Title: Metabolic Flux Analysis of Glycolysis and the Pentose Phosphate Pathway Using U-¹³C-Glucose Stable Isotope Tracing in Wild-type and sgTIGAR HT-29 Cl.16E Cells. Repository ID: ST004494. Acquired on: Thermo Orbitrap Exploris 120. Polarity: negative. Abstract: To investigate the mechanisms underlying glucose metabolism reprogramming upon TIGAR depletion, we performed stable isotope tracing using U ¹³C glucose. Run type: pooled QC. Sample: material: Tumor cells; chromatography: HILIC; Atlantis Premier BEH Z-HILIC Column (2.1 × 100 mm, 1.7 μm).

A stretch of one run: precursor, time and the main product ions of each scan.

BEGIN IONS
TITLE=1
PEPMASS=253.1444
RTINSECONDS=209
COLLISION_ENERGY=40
201.0719 265
202.0788 999
203.0866 856
209.1556 247
END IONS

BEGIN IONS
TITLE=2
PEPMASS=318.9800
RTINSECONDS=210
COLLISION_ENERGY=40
118.9931 52
168.9901 144
198.1738 30
201.0717 303
202.0788 999
203.0872 750
288.2604 33
318.9807 63
END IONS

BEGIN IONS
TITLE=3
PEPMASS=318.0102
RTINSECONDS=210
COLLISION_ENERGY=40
54.0132 29
201.0710 288
202.0788 999
203.0871 831
END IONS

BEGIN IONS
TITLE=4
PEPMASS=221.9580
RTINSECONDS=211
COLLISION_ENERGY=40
128.0359 92
185.9817 619
201.0712 280
202.0788 999
203.0870 771
203.9917 362
221.9586 172
END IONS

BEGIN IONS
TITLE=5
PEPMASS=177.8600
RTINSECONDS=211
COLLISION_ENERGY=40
56.0404 55
57.3568 48
59.5500 48
65.7412 59
70.7421 51
76.0833 54
87.6831 53
122.7804 55
177.8600 999
END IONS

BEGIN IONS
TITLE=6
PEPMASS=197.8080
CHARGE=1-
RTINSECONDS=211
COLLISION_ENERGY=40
160.8420 428
162.8392 999
197.8080 690
END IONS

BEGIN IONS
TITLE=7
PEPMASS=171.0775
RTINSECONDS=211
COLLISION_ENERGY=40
64.0022 181
66.0100 435
74.0250 440
84.0093 179
96.9604 214
127.0776 223
127.0884 483
128.8305 196
128.9012 327
171.0794 999
END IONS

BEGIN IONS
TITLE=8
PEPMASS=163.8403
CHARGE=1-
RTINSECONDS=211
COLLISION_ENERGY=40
61.9886 9
72.0092 56
120.0458 13
147.0452 116
163.8403 999
END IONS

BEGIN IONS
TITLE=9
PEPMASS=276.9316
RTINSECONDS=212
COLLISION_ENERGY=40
83.0194 35
89.0245 46
115.0214 82
157.0319 127
187.0427 55
201.0720 260
202.0788 999
203.0876 791
276.9326 58
END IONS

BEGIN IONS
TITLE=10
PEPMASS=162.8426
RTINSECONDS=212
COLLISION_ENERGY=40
66.0097 7
97.1186 5
109.8527 5
118.9927 52
119.0503 10
127.8741 8
135.0428 5
162.8409 999
END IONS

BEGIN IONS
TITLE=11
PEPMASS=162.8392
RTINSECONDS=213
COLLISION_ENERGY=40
118.9923 46
119.0505 7
127.8738 8
135.0435 8
152.0263 5
162.8409 999
END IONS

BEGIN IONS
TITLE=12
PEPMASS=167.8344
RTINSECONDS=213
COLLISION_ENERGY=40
78.9591 25
132.8679 51
149.9738 14
167.8345 999
END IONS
